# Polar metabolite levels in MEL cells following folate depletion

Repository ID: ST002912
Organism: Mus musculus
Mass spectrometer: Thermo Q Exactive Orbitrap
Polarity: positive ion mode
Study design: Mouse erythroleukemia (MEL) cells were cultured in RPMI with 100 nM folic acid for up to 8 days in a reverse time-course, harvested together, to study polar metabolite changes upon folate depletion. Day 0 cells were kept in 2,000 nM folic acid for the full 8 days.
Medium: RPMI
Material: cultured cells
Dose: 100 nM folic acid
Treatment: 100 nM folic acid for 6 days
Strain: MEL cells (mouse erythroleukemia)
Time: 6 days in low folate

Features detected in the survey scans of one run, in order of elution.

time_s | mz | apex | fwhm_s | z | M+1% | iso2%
113 | 331.340 | 1.2e5 | 14 | - | - | -
113 | 269.211 | 1.2e5 | 4 | - | - | -
114 | 332.279 | 1.4e5 | 12 | - | - | -
114 | 309.227 | 1.3e5 | 7 | - | - | -
114 | 357.236 | 5.2e4 | 10 | - | - | -
115 | 510.355 | 7.0e5 | 17 | 1 | 30 | -
115 | 621.301 | 2.2e5 | 6 | - | - | -
115 | 275.149 | 1.4e5 | 3 | - | - | -
115 | 404.206 | 1.3e5 | 3 | - | - | -
115 | 426.321 | 1.1e5 | 6 | - | - | -
115 | 509.344 | 1.0e5 | 14 | - | - | -
115 | 501.308 | 9.9e4 | 6 | - | - | -
115 | 302.232 | 9.8e4 | 4 | - | - | -
115 | 263.149 | 9.8e4 | 3 | - | - | -
115 | 310.222 | 9.7e4 | 6 | - | - | -
115 | 384.310 | 9.5e4 | 4 | - | - | -
115 | 271.151 | 9.5e4 | 4 | - | - | -
115 | 362.326 | 9.2e4 | 12 | - | - | -
115 | 440.313 | 1.2e5 | 14 | - | - | -
115 | 424.305 | 5.9e4 | 12 | - | - | -
115 | 522.286 | 5.2e4 | 10 | - | - | -
116 | 192.138 | 5.6e5 | 10 | - | - | -
116 | 300.216 | 4.1e5 | 7 | - | - | -
116 | 207.159 | 3.0e5 | 6 | - | - | -
116 | 221.138 | 2.6e5 | 7 | - | - | -
116 | 200.164 | 2.5e5 | 23 | - | - | -
116 | 468.344 | 2.4e5 | 14 | - | - | -
116 | 266.196 | 2.4e5 | 7 | - | - | -
116 | 464.283 | 2.1e5 | 9 | 1 | 19 | -
116 | 316.212 | 1.6e5 | 9 | - | - | -
116 | 504.341 | 1.4e5 | 14 | - | - | -
116 | 262.147 | 1.3e5 | 4 | - | - | -
116 | 372.223 | 1.3e5 | 4 | - | - | -
116 | 374.290 | 1.2e5 | 9 | - | - | -
116 | 360.238 | 1.1e5 | 4 | - | - | -
116 | 285.225 | 1.0e5 | 9 | - | - | -
116 | 331.247 | 1.0e5 | 4 | - | - | -
116 | 370.222 | 9.4e4 | 9 | - | - | -
116 | 334.222 | 9.3e4 | 9 | - | - | -
116 | 299.233 | 9.3e4 | 4 | - | - | -
116 | 356.279 | 9.3e4 | 13 | - | - | -
116 | 308.206 | 9.0e4 | 12 | - | - | -
117 | 260.131 | 1.5e5 | 9 | - | - | -
117 | 372.274 | 5.8e4 | 7 | - | - | -
118 | 264.180 | 7.3e5 | 7 | - | - | -
118 | 262.164 | 6.3e5 | 7 | - | - | -
118 | 234.133 | 6.0e5 | 7 | - | - | -
118 | 331.204 | 5.7e5 | 9 | - | - | -
118 | 330.336 | 4.9e5 | 23 | - | - | -
118 | 237.196 | 3.0e5 | 66 | - | - | -
118 | 195.174 | 2.7e5 | 9 | - | - | -
118 | 371.326 | 2.4e5 | 13 | - | - | -
118 | 296.242 | 2.4e5 | 7 | - | - | -
118 | 255.159 | 2.1e5 | 6 | - | - | -
118 | 838.555 | 1.8e5 | 10 | - | - | -
118 | 79.841 | 1.3e5 | 7 | - | - | -
118 | 303.300 | 1.3e5 | 10 | - | - | -
118 | 290.196 | 1.3e5 | 14 | - | - | -
118 | 364.342 | 1.1e5 | 4 | - | - | -
119 | 220.133 | 7.4e5 | 9 | - | - | -
119 | 454.292 | 6.0e5 | 16 | 1 | 28 | -
119 | 480.345 | 5.5e5 | 17 | 1 | 33 | -
119 | 518.321 | 5.4e5 | 17 | 1 | 39 | -
119 | 212.201 | 4.7e5 | 10 | - | - | -
119 | 564.358 | 4.3e5 | 10 | - | - | -
119 | 276.138 | 3.6e5 | 7 | - | - | -
119 | 508.340 | 3.6e5 | 16 | - | - | -
119 | 517.330 | 2.9e5 | 10 | - | - | -
119 | 608.385 | 2.7e5 | 10 | - | - | -
119 | 494.360 | 2.4e5 | 17 | - | - | -
119 | 317.279 | 2.1e5 | 14 | - | - | -
119 | 276.159 | 2.0e5 | 6 | - | - | -
119 | 289.293 | 1.9e5 | 17 | - | - | -
119 | 116.053 | 1.8e5 | 17 | - | - | -
119 | 500.304 | 1.8e5 | 14 | - | - | -
119 | 365.301 | 1.8e5 | 6 | - | - | -
119 | 225.196 | 1.7e5 | 6 | - | - | -
119 | 840.644 | 1.7e5 | 6 | - | - | -
119 | 717.525 | 1.7e5 | 6 | - | - | -
119 | 274.201 | 1.5e5 | 10 | - | - | -
119 | 286.274 | 1.4e5 | 6 | - | - | -
119 | 452.277 | 1.3e5 | 17 | - | - | -
119 | 723.514 | 1.3e5 | 6 | - | - | -
119 | 286.212 | 1.3e5 | 13 | - | - | -
119 | 452.313 | 1.3e5 | 7 | - | - | -
119 | 302.196 | 1.3e5 | 10 | - | - | -
119 | 625.518 | 1.3e5 | 7 | - | - | -
119 | 256.190 | 1.3e5 | 6 | - | - | -
119 | 328.196 | 1.3e5 | 6 | - | - | -
119 | 277.199 | 1.2e5 | 4 | - | - | -
119 | 258.206 | 1.2e5 | 7 | - | - | -
120 | 306.190 | 1.2e5 | 9 | - | - | -
120 | 466.293 | 6.1e4 | 14 | - | - | -
120 | 284.170 | 5.9e4 | 6 | - | - | -
120 | 317.189 | 5.8e4 | 6 | - | - | -
120 | 329.152 | 5.4e4 | 9 | - | - | -
121 | 273.253 | 6.7e5 | 335 | - | - | -
121 | 213.185 | 2.8e5 | 7 | - | - | -
121 | 408.222 | 2.1e5 | 9 | - | - | -
121 | 324.165 | 2.0e5 | 7 | - | - | -
